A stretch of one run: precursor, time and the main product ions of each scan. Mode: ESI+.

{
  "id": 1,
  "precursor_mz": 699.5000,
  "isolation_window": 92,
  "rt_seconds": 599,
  "ions": [[630.5787,67],[619.6404,56],[617.6404,59],[607.6428,61],[602.6450,94],[594.7095,65],[589.6602,100],[583.5872,82],[579.5963,62],[562.0783,59],[552.6608,65],[527.1553,57],[499.7129,71],[189.0830,78]]
}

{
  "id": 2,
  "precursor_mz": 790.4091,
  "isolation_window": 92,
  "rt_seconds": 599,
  "ions": [[737.5009,60],[730.5250,75],[697.5334,61],[686.6069,79],[682.5173,61],[678.5720,100],[669.6291,60],[658.5613,84],[654.1021,95],[649.6349,65],[639.6502,100],[622.6190,70],[614.6166,63],[470.2544,81]]
}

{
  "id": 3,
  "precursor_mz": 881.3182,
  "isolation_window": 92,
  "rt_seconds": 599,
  "ions": [[908.5697,74],[867.4276,52],[860.4021,52],[797.4758,61],[782.3016,55],[758.5861,65],[724.5521,64],[716.5958,100],[677.5567,61],[652.6557,65],[652.5646,60],[595.3390,58],[292.1245,99],[188.0725,57]]
}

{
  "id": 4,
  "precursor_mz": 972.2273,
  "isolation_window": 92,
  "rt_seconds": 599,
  "ions": [[1107.5411,48],[915.5272,49],[909.9055,55],[863.4862,53],[817.4046,68],[806.5828,46],[781.7103,56],[757.4659,100],[752.5547,60],[746.5179,87],[738.5332,49],[717.5521,61],[713.6021,51],[638.6462,48]]
}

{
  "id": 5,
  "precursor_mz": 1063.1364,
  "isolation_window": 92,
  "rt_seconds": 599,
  "ions": [[1136.4594,52],[905.5220,80],[889.6284,53],[873.8839,52],[872.3920,52],[871.6310,59],[866.5117,52],[852.4935,100],[850.4431,77],[834.6129,89],[799.5176,56],[790.5604,87],[752.4869,55],[741.5437,54]]
}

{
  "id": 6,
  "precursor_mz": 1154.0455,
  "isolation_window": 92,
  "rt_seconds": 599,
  "ions": [[1045.3350,52],[1028.4108,49],[1016.4679,68],[1010.3320,45],[1006.4944,51],[985.3740,76],[981.4324,44],[964.5320,44],[957.5965,44],[956.4730,100],[944.5406,50],[926.4799,55],[891.4438,45],[694.3621,53]]
}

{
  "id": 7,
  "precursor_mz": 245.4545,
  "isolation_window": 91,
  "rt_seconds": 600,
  "ions": [[281.0481,27],[279.1567,37],[273.9512,24],[271.9528,95],[269.9567,100],[246.8604,36],[237.1071,23],[230.8870,22],[223.9860,27],[223.0612,48],[217.1029,28],[214.9172,24],[182.9585,44],[141.9568,22]]
}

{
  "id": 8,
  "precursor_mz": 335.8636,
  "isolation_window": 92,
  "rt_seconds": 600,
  "ions": [[371.0997,12],[355.0658,10],[313.8999,17],[308.0885,12],[301.1393,53],[300.8705,10],[299.0660,27],[298.0796,16],[297.0792,67],[283.0466,16],[282.0490,28],[281.0480,100],[272.8751,10],[236.8321,9]]
}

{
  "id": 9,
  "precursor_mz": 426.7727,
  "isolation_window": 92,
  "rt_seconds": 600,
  "ions": [[455.2859,39],[454.7763,100],[449.7866,70],[445.7885,47],[443.7965,34],[442.7977,38],[441.7950,43],[432.8824,40],[430.8851,33],[404.7855,36],[372.7940,34],[371.7881,50],[367.8017,42],[318.7889,38]]
}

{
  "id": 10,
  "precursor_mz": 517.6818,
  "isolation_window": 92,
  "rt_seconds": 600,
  "ions": [[486.8171,11],[482.8247,15],[463.8012,11],[459.8105,19],[449.7896,34],[447.7862,15],[446.7919,23],[445.7946,89],[443.7963,29],[442.7987,33],[441.7982,100],[439.8061,15],[404.7867,13],[371.7919,29]]
}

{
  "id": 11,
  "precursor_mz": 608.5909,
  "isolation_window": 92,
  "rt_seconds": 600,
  "ions": [[597.6534,55],[590.7178,54],[578.6878,52],[577.7020,60],[575.7950,64],[566.6473,53],[532.7562,60],[500.8424,100],[498.7487,69],[484.7306,51],[480.7440,70],[456.7270,55],[443.7991,54],[355.0655,97]]
}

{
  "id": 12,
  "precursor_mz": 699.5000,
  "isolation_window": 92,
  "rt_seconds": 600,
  "ions": [[629.7111,100],[626.6395,50],[626.5950,52],[616.5724,54],[612.6638,87],[599.6648,49],[597.6530,66],[586.6613,61],[572.7264,48],[571.6387,54],[570.6163,63],[554.7298,66],[554.6541,64],[526.6577,46]]
}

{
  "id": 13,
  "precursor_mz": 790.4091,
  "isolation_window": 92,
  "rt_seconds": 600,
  "ions": [[731.5781,64],[716.5771,71],[714.5657,58],[676.6562,71],[675.5022,64],[670.6415,56],[663.6254,56],[661.5120,58],[660.6622,63],[658.5450,65],[656.6554,70],[648.6857,100],[636.6147,59],[542.6180,59]]
}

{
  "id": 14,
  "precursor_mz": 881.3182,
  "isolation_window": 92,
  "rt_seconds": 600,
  "ions": [[967.8054,63],[812.5768,65],[788.5491,85],[754.4570,63],[752.5576,83],[720.5591,68],[709.6301,91],[690.5273,100],[678.6257,66],[677.4018,76],[669.5648,82],[626.6038,64],[292.1295,74],[227.0977,65]]
}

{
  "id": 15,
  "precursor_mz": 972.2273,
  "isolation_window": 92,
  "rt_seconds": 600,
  "ions": [[1175.4318,66],[886.6332,62],[841.6237,67],[827.4889,89],[791.5452,65],[779.3967,79],[764.6168,64],[763.5549,100],[750.6324,71],[741.4684,63],[715.6511,62],[714.5845,62],[707.5254,62],[658.7397,66]]
}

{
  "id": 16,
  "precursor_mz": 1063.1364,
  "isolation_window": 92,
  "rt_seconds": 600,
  "ions": [[1068.5256,69],[962.5793,73],[955.4893,65],[945.5460,73],[914.5431,80],[877.5009,62],[858.4067,69],[855.6254,100],[854.5454,62],[838.5829,69],[837.4141,84],[777.4045,73],[767.3309,91],[760.6001,65]]
}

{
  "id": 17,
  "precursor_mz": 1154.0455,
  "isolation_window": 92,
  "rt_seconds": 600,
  "ions": [[1153.6595,100],[1049.4341,74],[1020.4429,78],[986.4340,92],[961.4175,71],[959.5112,91],[954.3653,81],[951.4434,81],[911.5090,74],[891.4257,88],[882.3885,78],[881.3408,97],[857.5162,77],[827.4788,75]]
}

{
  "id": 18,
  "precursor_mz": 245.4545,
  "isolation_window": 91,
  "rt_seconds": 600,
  "ions": [[281.0489,24],[279.1566,40],[271.9539,81],[269.9550,100],[246.8587,45],[239.0873,23],[230.8862,23],[223.9857,34],[223.0600,56],[217.1050,27],[205.0831,24],[182.9583,40],[149.0216,31],[141.9553,24]]
}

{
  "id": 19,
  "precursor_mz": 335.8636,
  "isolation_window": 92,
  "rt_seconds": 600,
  "ions": [[371.0940,10],[355.0653,10],[313.9016,17],[308.0869,10],[301.1385,44],[300.8731,10],[299.0682,26],[298.0790,17],[297.0786,61],[283.0453,16],[282.0482,29],[281.0468,100],[272.8770,10],[246.8615,9]]
}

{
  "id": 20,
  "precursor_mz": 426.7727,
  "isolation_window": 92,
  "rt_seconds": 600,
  "ions": [[463.8094,46],[454.7861,54],[449.7874,100],[446.8004,49],[445.7912,93],[441.7983,99],[431.8122,50],[430.8782,49],[404.7895,58],[399.3444,45],[369.7942,47],[368.7971,44],[318.7908,54],[214.9131,47]]
}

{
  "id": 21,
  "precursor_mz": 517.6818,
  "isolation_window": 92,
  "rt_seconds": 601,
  "ions": [[486.8170,10],[482.8231,13],[463.8033,10],[459.8098,14],[449.7884,30],[447.7921,12],[446.7915,18],[445.7931,73],[443.8008,23],[442.8003,33],[441.7979,100],[439.8055,11],[404.7874,12],[371.7928,24]]
}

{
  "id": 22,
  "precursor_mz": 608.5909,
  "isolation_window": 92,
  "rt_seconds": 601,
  "ions": [[560.8953,100],[559.8872,51],[538.7643,52],[534.7324,52],[520.1993,79],[518.7766,56],[514.7449,67],[500.8635,55],[500.8442,75],[484.7212,56],[459.7284,51],[455.8405,51],[454.8404,60],[441.8012,75]]
}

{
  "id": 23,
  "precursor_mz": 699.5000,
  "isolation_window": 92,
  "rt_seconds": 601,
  "ions": [[624.6406,72],[619.6212,78],[603.5792,57],[598.6374,70],[595.7213,61],[595.1487,48],[585.6747,100],[585.5842,56],[571.6285,56],[557.8112,59],[552.7073,80],[544.6699,69],[429.1078,48],[318.8033,48]]
}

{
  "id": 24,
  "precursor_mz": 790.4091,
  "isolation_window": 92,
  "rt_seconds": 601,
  "ions": [[778.6861,62],[707.6400,67],[693.6099,66],[692.6349,66],[683.4109,65],[675.7939,94],[655.5488,71],[652.6108,64],[650.5309,85],[642.7125,71],[639.6520,67],[611.6130,62],[574.6334,100],[521.6591,64]]
}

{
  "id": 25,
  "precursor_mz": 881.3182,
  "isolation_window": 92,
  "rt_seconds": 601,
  "ions": [[1145.3322,65],[922.0003,58],[833.5624,62],[779.6014,60],[770.5229,100],[733.4876,59],[721.6396,65],[709.4305,64],[700.5800,64],[698.5946,95],[695.5393,57],[664.5907,62],[618.6881,60],[292.1255,80]]
}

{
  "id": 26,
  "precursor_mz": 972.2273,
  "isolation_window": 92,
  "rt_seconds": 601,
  "ions": [[1162.5757,63],[965.4402,51],[860.3114,54],[818.5392,53],[816.9689,53],[793.6156,52],[781.4905,60],[780.5095,100],[774.7721,46],[767.4677,45],[764.4885,57],[763.6500,51],[744.4568,50],[648.7418,47]]
}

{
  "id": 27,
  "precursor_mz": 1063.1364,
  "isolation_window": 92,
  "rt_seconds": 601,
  "ions": [[898.5644,62],[891.4613,100],[875.4995,57],[864.5243,61],[862.3784,61],[860.5856,83],[855.5356,68],[855.4555,60],[847.4011,56],[838.4147,67],[822.5293,70],[803.6427,88],[802.4033,73],[780.4839,65]]
}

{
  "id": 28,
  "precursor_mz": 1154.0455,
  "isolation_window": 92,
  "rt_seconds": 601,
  "ions": [[1027.3848,59],[990.6049,58],[959.4965,57],[959.3529,57],[955.4073,57],[941.4850,63],[935.3716,56],[928.4540,100],[922.9146,56],[891.4199,55],[851.5807,72],[843.3668,54],[834.5358,53],[456.2191,61]]
}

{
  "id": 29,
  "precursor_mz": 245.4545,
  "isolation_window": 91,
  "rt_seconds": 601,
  "ions": [[281.0466,24],[279.1566,27],[271.9523,91],[269.9554,100],[246.8593,32],[223.9856,37],[223.0612,42],[217.1040,21],[214.9151,20],[207.0298,21],[205.0834,21],[182.9591,39],[149.0204,22],[141.9554,21]]
}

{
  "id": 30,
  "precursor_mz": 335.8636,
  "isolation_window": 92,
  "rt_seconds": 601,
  "ions": [[313.9054,17],[308.0856,13],[301.1389,44],[300.8781,14],[299.0654,28],[298.0804,18],[297.0782,70],[283.0490,17],[282.0497,29],[281.0491,100],[277.8586,13],[272.8739,14],[258.8658,12],[236.8301,12]]
}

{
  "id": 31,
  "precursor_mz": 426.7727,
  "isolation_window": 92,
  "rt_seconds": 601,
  "ions": [[467.8003,42],[467.0992,40],[449.7845,89],[447.7961,49],[445.7965,91],[442.7946,42],[441.8004,100],[430.8893,50],[421.3274,50],[399.3399,38],[376.8224,41],[371.7907,48],[359.7968,40],[318.7967,42]]
}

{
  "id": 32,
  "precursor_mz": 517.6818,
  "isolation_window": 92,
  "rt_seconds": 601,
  "ions": [[482.8253,11],[463.8081,18],[459.8127,14],[449.7844,26],[447.7937,15],[446.7931,25],[445.7923,83],[443.7973,30],[442.8023,33],[441.7981,100],[439.8058,13],[413.8052,10],[404.7935,11],[371.7922,30]]
}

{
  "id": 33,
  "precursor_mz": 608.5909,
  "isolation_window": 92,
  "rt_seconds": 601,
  "ions": [[599.6658,52],[562.6142,54],[560.7124,77],[559.9067,63],[532.7197,54],[526.7363,58],[500.8457,88],[493.7635,64],[484.7192,59],[481.6799,82],[479.6820,70],[463.7141,52],[441.8001,100],[355.0709,57]]
}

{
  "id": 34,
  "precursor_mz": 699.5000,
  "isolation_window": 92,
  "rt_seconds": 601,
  "ions": [[602.7598,48],[600.7995,60],[598.6672,100],[598.1055,60],[597.7638,48],[587.6617,54],[573.5874,47],[572.7119,55],[567.6675,55],[565.5962,47],[555.6510,54],[542.6437,53],[523.7114,60],[513.7258,48]]
}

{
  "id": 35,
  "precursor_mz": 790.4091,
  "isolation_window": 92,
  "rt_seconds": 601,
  "ions": [[714.6017,65],[703.6274,67],[702.6431,61],[700.5866,70],[666.5890,60],[661.5915,85],[657.5787,91],[649.5861,62],[643.5378,67],[622.7053,94],[612.7001,60],[567.6751,100],[442.8079,72],[441.7976,63]]
}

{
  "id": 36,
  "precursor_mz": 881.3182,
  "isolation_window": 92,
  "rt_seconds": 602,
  "ions": [[1077.6093,71],[807.5353,61],[794.5394,87],[788.4351,60],[774.6428,60],[767.5133,67],[742.6169,66],[733.6615,58],[719.5839,94],[704.6057,100],[688.6024,74],[674.6057,77],[640.6367,68],[557.7613,64]]
}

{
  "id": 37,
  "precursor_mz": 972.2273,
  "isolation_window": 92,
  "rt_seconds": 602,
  "ions": [[984.4678,78],[881.5932,61],[869.6105,54],[862.4338,100],[856.5358,60],[827.4952,59],[818.6414,58],[816.5412,52],[815.4792,52],[800.4578,58],[784.4789,57],[771.4847,57],[732.5911,86],[718.5698,79]]
}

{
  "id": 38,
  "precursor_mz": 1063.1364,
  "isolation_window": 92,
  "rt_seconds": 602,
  "ions": [[938.3804,90],[894.4747,63],[889.5379,63],[887.4930,56],[856.5502,82],[823.5771,94],[820.5732,67],[810.5287,67],[807.6027,100],[759.4969,52],[752.5628,51],[731.4797,51],[713.6335,56],[700.4813,56]]
}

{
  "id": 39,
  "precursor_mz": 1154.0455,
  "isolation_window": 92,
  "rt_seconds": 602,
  "ions": [[991.3398,100],[990.4343,35],[983.4524,44],[974.5301,35],[970.4724,44],[945.3626,52],[911.4425,39],[875.4451,50],[870.6357,55],[836.6201,43],[798.4791,42],[791.4131,39],[735.3666,41],[732.4162,76]]
}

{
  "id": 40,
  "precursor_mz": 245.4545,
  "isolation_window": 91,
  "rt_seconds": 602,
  "ions": [[281.0456,29],[279.1562,39],[271.9522,93],[269.9542,100],[246.8589,37],[230.8867,23],[227.1219,25],[223.9855,33],[223.0619,48],[217.1039,26],[214.9131,25],[207.0277,23],[182.9581,40],[149.0195,26]]
}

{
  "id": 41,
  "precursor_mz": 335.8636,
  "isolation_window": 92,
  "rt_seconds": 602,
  "ions": [[371.0981,14],[313.9008,19],[308.0845,11],[302.1409,10],[301.1384,47],[300.8826,14],[299.0754,14],[299.0575,12],[298.0789,20],[297.0794,70],[283.0445,17],[282.0477,27],[281.0487,100],[277.8562,10]]
}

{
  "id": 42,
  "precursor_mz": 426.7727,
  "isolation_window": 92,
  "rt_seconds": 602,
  "ions": [[450.7829,38],[449.7870,97],[446.7943,36],[445.7893,69],[445.1166,34],[443.7974,44],[441.7996,100],[430.8848,39],[428.8928,35],[421.3286,40],[413.8075,60],[399.7886,35],[371.7907,53],[318.7864,39]]
}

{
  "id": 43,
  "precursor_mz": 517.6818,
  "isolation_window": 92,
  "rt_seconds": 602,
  "ions": [[482.8329,11],[463.8021,15],[459.8079,11],[449.7848,34],[447.7927,14],[446.7948,29],[445.7931,78],[443.7951,29],[442.7984,40],[441.7969,100],[439.8047,13],[413.8033,12],[404.7885,15],[371.7959,25]]
}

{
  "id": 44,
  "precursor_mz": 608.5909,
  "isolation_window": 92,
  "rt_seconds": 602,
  "ions": [[559.8970,100],[540.7460,54],[518.7159,85],[506.7486,75],[502.8546,59],[502.7292,56],[500.8421,78],[480.7310,61],[472.6826,55],[455.8430,61],[454.8578,78],[442.7964,61],[441.8025,84],[355.0630,73]]
}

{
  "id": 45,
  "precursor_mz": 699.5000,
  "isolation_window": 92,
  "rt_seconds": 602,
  "ions": [[661.6047,80],[641.7101,68],[620.6578,67],[617.5815,67],[614.6222,100],[597.6439,68],[596.5936,61],[587.5986,60],[572.6046,64],[571.7107,64],[564.7267,61],[552.6716,73],[547.8888,73],[492.7663,64]]
}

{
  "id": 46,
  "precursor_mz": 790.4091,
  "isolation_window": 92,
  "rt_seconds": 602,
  "ions": [[786.3967,87],[746.5374,70],[718.5270,100],[674.6566,67],[661.7899,86],[661.6434,86],[656.6870,99],[648.0906,69],[642.6989,88],[639.5178,65],[635.5620,88],[628.6823,77],[595.7590,63],[517.6384,70]]
}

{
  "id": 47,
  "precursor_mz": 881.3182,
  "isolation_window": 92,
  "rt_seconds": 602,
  "ions": [[922.0150,72],[801.7511,61],[791.5402,60],[788.5757,80],[785.5951,100],[785.5085,60],[764.5742,79],[748.5349,91],[730.5518,64],[717.5544,67],[682.6899,81],[675.4931,74],[650.6089,73],[646.5067,67]]
}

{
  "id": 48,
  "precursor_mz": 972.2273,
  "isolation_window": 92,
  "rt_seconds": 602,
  "ions": [[1156.5724,55],[1061.5306,53],[1027.5016,65],[817.5494,100],[770.6831,56],[765.6245,60],[764.6305,60],[761.7033,56],[754.5477,74],[736.4625,66],[702.6132,64],[691.6006,99],[672.5955,63],[288.9131,59]]
}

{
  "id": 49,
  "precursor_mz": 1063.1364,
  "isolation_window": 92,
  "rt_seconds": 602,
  "ions": [[923.6082,76],[907.4292,64],[895.3940,64],[891.4077,64],[877.4891,74],[875.3752,63],[867.5496,95],[860.4298,84],[855.3201,73],[850.5892,83],[844.4708,90],[837.4028,62],[802.5618,71],[786.5449,100]]
}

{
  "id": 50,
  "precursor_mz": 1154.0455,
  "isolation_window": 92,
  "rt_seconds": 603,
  "ions": [[1016.5692,54],[983.3937,53],[975.4868,60],[964.6414,68],[945.3504,52],[931.5083,59],[924.6180,52],[871.5981,54],[871.4053,100],[847.4751,53],[812.6718,62],[810.5153,69],[785.5990,54],[715.4529,52]]
}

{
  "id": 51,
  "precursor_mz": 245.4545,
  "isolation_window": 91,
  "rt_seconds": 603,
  "ions": [[281.0495,25],[279.1558,31],[273.9507,19],[271.9530,91],[269.9558,100],[246.8594,36],[230.8863,22],[227.1221,40],[223.9864,32],[223.0614,50],[217.1047,22],[205.0824,20],[182.9590,39],[149.0212,25]]
}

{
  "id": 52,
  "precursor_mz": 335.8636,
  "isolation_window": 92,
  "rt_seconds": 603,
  "ions": [[371.1002,9],[355.0664,12],[313.9031,13],[308.0884,10],[301.1393,46],[300.8755,11],[299.0685,23],[298.0803,19],[297.0788,62],[283.0458,16],[282.0487,23],[281.0487,100],[272.8731,8],[258.8582,8]]
}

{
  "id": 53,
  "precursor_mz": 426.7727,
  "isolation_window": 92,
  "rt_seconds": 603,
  "ions": [[449.7887,100],[445.7823,58],[441.7946,97],[430.8835,67],[423.8044,56],[409.7777,53],[404.8006,56],[399.3430,65],[385.8207,53],[373.7937,68],[371.7868,56],[353.7543,58],[341.0170,63],[302.8164,57]]
}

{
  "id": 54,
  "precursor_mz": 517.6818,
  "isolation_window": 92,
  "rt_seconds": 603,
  "ions": [[486.8120,9],[482.8237,16],[463.8027,13],[459.8067,16],[449.7874,34],[447.7933,16],[446.7944,28],[445.7935,99],[443.7983,35],[442.7981,43],[441.7959,100],[439.8016,13],[404.7911,14],[371.7933,29]]
}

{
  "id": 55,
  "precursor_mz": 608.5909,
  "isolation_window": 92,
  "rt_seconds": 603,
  "ions": [[607.2519,56],[585.6547,65],[578.7056,70],[570.7182,69],[559.8962,100],[549.6991,63],[542.6521,58],[523.7332,58],[501.8430,74],[499.7337,71],[498.7381,54],[492.7015,56],[441.8044,62],[355.0614,89]]
}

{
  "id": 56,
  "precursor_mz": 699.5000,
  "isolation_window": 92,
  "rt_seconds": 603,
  "ions": [[639.6704,76],[623.5804,47],[616.7040,69],[602.6455,100],[600.6140,48],[599.6125,60],[584.5703,59],[578.6187,51],[563.7510,46],[561.6689,54],[538.7209,55],[524.6590,49],[501.7257,51],[355.0683,45]]
}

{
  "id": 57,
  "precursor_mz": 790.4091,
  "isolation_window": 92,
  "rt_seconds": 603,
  "ions": [[759.4336,78],[743.5683,70],[721.5304,91],[670.7108,95],[668.5726,99],[665.6714,69],[654.6381,80],[649.8442,72],[622.5691,71],[593.6730,83],[591.6537,100],[582.5834,82],[550.8173,80],[288.9183,94]]
}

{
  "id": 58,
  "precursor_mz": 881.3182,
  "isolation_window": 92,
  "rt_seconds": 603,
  "ions": [[959.4750,56],[827.3705,56],[778.4571,73],[776.6422,62],[764.5213,79],[721.5203,66],[714.6078,56],[712.5198,62],[709.5804,62],[708.6380,69],[704.5955,100],[703.4714,55],[694.5885,68],[643.5221,82]]
}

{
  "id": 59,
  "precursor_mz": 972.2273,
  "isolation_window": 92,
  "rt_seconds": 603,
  "ions": [[931.4125,57],[923.4546,43],[873.3734,100],[848.5771,42],[842.5516,47],[832.4307,46],[799.4542,50],[781.5765,45],[762.8044,44],[731.5206,43],[715.5650,86],[704.5409,47],[698.4967,64],[691.7003,42]]
}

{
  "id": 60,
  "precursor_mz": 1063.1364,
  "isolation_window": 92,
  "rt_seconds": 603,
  "ions": [[915.4347,58],[913.4994,58],[911.4949,65],[894.4837,65],[891.5774,57],[882.4321,100],[871.5791,67],[871.3969,71],[863.4492,85],[849.5579,63],[817.5875,96],[790.5487,61],[776.4169,60],[771.7984,67]]
}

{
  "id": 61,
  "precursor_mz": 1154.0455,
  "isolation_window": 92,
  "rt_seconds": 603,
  "ions": [[964.3839,54],[962.4659,77],[948.3623,53],[941.4124,87],[937.3831,53],[936.4933,68],[931.4821,64],[924.3745,53],[919.4409,52],[913.5291,97],[901.4485,59],[837.4678,100],[769.3911,55],[737.4727,60]]
}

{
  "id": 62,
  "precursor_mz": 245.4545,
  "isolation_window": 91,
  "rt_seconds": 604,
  "ions": [[281.0507,28],[279.1579,44],[273.9509,23],[271.9542,100],[269.9573,100],[246.8605,34],[227.1220,62],[223.9853,35],[223.0611,53],[217.1046,32],[214.9155,23],[205.0833,24],[182.9586,46],[149.0211,30]]
}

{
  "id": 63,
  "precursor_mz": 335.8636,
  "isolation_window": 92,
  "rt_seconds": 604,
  "ions": [[371.0962,11],[355.0690,11],[313.9021,20],[308.0850,11],[301.1376,55],[299.0678,19],[298.0828,20],[297.0791,72],[283.0439,20],[282.0491,29],[281.0491,100],[277.8555,13],[272.8754,12],[236.8309,11]]
}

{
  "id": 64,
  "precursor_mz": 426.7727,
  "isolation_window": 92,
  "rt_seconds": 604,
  "ions": [[449.7869,100],[446.7930,35],[445.7961,76],[445.1182,51],[441.7979,94],[421.3285,36],[417.8024,51],[413.8118,68],[404.7836,43],[399.3478,34],[393.2966,37],[371.7931,59],[318.7917,44],[255.1964,43]]
}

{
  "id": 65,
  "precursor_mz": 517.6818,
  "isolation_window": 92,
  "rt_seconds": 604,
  "ions": [[486.8154,13],[482.8313,13],[463.8030,14],[459.8084,17],[449.7845,34],[447.7914,14],[446.7917,27],[445.7927,100],[443.7952,26],[442.7997,37],[441.7954,99],[439.8024,13],[404.7894,14],[371.7957,26]]
}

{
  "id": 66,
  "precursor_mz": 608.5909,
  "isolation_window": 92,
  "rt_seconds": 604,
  "ions": [[560.8957,46],[559.8954,95],[557.7054,58],[542.6765,53],[519.6906,51],[517.7338,46],[501.8465,51],[500.8493,91],[498.6805,46],[497.7134,58],[482.7174,46],[441.7984,47],[435.7114,53],[355.0675,100]]
}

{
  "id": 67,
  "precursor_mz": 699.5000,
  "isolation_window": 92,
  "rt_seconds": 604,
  "ions": [[746.5394,94],[730.3546,74],[676.7478,71],[660.6001,73],[656.5318,64],[630.6296,75],[598.7177,78],[596.6268,64],[570.6650,66],[558.6164,100],[555.7279,65],[554.7449,67],[531.6245,74],[487.7584,71]]
}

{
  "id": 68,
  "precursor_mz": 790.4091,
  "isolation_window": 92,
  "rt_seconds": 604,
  "ions": [[738.2855,64],[716.3905,70],[685.4320,62],[671.6624,61],[670.5237,99],[659.5682,61],[656.6052,71],[638.6077,86],[636.4743,60],[630.5729,73],[607.5712,65],[600.7341,100],[593.6595,96],[564.6381,81]]
}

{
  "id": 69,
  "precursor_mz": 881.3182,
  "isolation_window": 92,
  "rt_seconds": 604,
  "ions": [[1190.6510,70],[784.4482,57],[777.6425,75],[771.4482,100],[754.6732,56],[742.4947,55],[736.4817,55],[734.5468,61],[720.5709,60],[702.6282,60],[699.5801,83],[684.5021,59],[653.6011,63],[624.5201,56]]
}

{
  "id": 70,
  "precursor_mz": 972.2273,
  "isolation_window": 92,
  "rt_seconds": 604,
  "ions": [[896.5122,77],[868.9508,52],[864.4071,52],[853.4794,43],[846.5535,46],[825.5095,40],[823.4077,45],[813.5610,42],[798.5156,100],[772.6455,41],[769.6542,38],[739.5529,40],[712.5803,39],[651.6310,45]]
}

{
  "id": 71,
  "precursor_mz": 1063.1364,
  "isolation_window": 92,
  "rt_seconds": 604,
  "ions": [[971.3646,87],[940.4258,81],[908.4745,80],[905.4188,88],[898.4239,87],[896.4634,99],[879.4794,87],[863.3331,82],[841.5065,100],[837.3732,73],[817.4139,68],[814.4625,68],[748.4521,65],[739.4575,72]]
}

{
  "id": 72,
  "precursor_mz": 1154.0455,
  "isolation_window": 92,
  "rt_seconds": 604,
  "ions": [[981.3668,64],[948.3409,70],[944.4341,87],[935.3593,63],[934.5649,70],[922.3563,62],[910.3952,55],[897.4644,61],[896.4760,61],[893.4354,61],[884.4590,54],[859.5047,100],[852.5114,60],[767.5712,88]]
}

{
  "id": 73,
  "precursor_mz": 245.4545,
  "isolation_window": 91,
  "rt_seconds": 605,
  "ions": [[281.0493,25],[279.1552,22],[273.9514,21],[271.9529,91],[269.9557,100],[246.8593,29],[230.8866,23],[227.1216,45],[223.9875,30],[223.0624,39],[205.0815,19],[182.9593,39],[149.0199,21],[141.9551,21]]
}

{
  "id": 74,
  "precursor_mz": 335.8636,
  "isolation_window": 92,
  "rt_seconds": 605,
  "ions": [[371.0943,9],[360.8824,11],[355.0693,9],[313.9030,17],[308.0871,10],[301.1378,44],[300.8699,13],[299.0689,24],[298.0788,14],[297.0794,54],[295.8849,10],[283.0446,17],[282.0478,27],[281.0478,100]]
}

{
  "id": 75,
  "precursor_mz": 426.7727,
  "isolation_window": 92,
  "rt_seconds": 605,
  "ions": [[450.7864,43],[449.7861,100],[446.7993,44],[445.7935,55],[442.7964,46],[441.7998,89],[430.8900,37],[413.7968,39],[413.2711,37],[404.8045,42],[404.7826,42],[371.7910,56],[369.7991,40],[214.9125,41]]
}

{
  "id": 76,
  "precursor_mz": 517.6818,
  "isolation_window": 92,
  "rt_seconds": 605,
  "ions": [[486.8173,14],[482.8220,21],[459.8055,15],[449.7876,31],[447.7908,14],[446.7923,24],[445.7912,95],[443.7952,27],[442.7985,45],[441.7971,100],[439.7989,11],[413.8007,11],[404.7894,11],[371.7914,32]]
}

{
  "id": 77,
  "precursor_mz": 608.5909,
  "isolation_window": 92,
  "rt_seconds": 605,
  "ions": [[562.7162,53],[559.8844,71],[559.7342,63],[558.6474,46],[536.6754,54],[527.1779,45],[525.7103,58],[511.7416,59],[500.8434,64],[493.6963,45],[476.7247,64],[454.8513,54],[441.8025,60],[355.0611,100]]
}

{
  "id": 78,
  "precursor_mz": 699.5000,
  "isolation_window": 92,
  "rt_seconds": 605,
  "ions": [[638.6760,62],[631.5074,66],[624.6313,54],[621.6292,69],[616.6451,46],[615.6295,46],[613.6031,53],[598.6496,64],[597.6569,58],[582.6215,59],[579.6282,100],[568.5932,46],[567.6523,55],[559.6412,67]]
}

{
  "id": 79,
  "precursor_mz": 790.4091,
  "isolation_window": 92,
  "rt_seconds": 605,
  "ions": [[739.5851,55],[719.4712,54],[692.5842,69],[665.5779,84],[664.7059,58],[663.7809,55],[662.6021,73],[658.5663,57],[631.6050,87],[628.5651,51],[609.6836,55],[607.6411,100],[594.6617,64],[575.6347,54]]
}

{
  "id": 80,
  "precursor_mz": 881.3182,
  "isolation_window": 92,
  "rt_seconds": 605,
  "ions": [[921.9922,65],[746.5074,100],[741.6614,53],[741.5370,59],[740.5814,64],[733.4372,55],[717.7184,63],[711.6337,80],[703.6270,71],[696.4933,68],[693.5252,57],[674.5471,50],[655.6614,50],[643.5933,60]]
}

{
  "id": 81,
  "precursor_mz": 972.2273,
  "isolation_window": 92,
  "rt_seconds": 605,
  "ions": [[1010.4782,100],[927.4865,57],[898.3425,49],[877.4693,48],[848.5692,61],[844.4818,54],[829.4066,67],[826.5576,50],[823.4978,70],[797.4570,59],[769.4293,68],[740.5450,57],[672.5060,85],[120.0792,75]]
}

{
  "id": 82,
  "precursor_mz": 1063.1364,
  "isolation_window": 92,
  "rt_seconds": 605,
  "ions": [[1014.5336,67],[939.4570,96],[921.4103,64],[908.4758,87],[881.3799,93],[859.4415,69],[830.5253,83],[821.5747,67],[818.4399,67],[799.4504,89],[789.5784,77],[789.5038,99],[745.5600,100],[730.6229,71]]
}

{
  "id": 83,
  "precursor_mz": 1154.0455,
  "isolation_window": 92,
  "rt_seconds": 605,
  "ions": [[1164.5458,82],[1025.4736,77],[992.4125,71],[980.3888,71],[953.5635,84],[930.5470,74],[909.5189,100],[908.5938,73],[882.4222,81],[875.4448,80],[872.4481,89],[851.5466,79],[847.3757,79],[708.3043,72]]
}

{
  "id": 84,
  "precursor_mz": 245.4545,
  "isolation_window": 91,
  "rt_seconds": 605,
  "ions": [[281.0501,28],[279.1561,28],[273.9507,19],[271.9531,80],[269.9543,100],[246.8587,34],[227.1248,33],[223.9870,32],[223.0631,38],[214.9124,22],[205.0839,24],[182.9587,35],[149.0206,29],[141.9564,20]]
}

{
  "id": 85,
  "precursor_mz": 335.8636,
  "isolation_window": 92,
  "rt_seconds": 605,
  "ions": [[313.9015,19],[308.0868,14],[301.1381,46],[300.8689,13],[299.0681,26],[298.0791,15],[297.0796,65],[283.0462,17],[282.0499,28],[281.0492,100],[277.8573,10],[272.8736,12],[236.8321,10],[178.1183,10]]
}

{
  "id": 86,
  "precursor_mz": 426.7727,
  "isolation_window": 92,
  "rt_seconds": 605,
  "ions": [[449.7897,100],[447.7888,38],[445.7928,97],[442.7981,51],[441.7965,63],[432.8753,37],[415.8005,33],[414.8049,33],[414.2701,34],[404.7856,39],[393.2910,38],[385.8097,33],[371.7904,54],[318.7860,42]]
}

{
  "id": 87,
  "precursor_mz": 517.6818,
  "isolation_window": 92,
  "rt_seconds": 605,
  "ions": [[482.8231,16],[463.8019,9],[459.8062,18],[449.7903,30],[447.7945,15],[446.7937,22],[445.7928,83],[443.7983,29],[442.7974,39],[441.7982,100],[439.8019,12],[413.7999,9],[404.7864,11],[371.7947,30]]
}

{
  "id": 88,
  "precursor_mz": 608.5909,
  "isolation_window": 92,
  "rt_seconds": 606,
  "ions": [[574.7412,56],[560.8891,100],[559.8902,94],[558.6696,86],[526.7281,95],[521.7567,73],[513.8889,65],[504.7033,57],[501.8440,91],[500.8459,60],[470.7310,64],[454.8415,66],[441.7957,67],[355.0666,83]]
}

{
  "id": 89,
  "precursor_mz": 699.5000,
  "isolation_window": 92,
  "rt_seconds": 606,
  "ions": [[633.7250,70],[609.6470,88],[603.6422,100],[600.7677,97],[599.6060,69],[598.6989,87],[591.6252,87],[575.6021,79],[569.6057,79],[559.7454,66],[526.7847,82],[524.7162,70],[508.7842,80],[341.0179,70]]
}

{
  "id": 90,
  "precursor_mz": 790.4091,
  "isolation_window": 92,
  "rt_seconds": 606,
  "ions": [[725.6670,63],[717.7667,47],[711.5457,47],[698.5062,47],[686.4469,51],[659.6552,50],[650.5738,100],[641.6082,60],[640.5696,74],[633.6147,81],[541.6018,64],[516.7520,51],[489.6987,48],[288.9167,50]]
}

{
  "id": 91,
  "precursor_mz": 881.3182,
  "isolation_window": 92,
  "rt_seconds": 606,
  "ions": [[786.6110,73],[778.5103,79],[772.6140,59],[753.5965,75],[750.4850,65],[735.6089,90],[726.5142,83],[714.5796,63],[703.4975,63],[694.5648,100],[672.5673,83],[671.6185,92],[669.6332,61],[664.5322,64]]
}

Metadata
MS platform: TripleTOF 6600
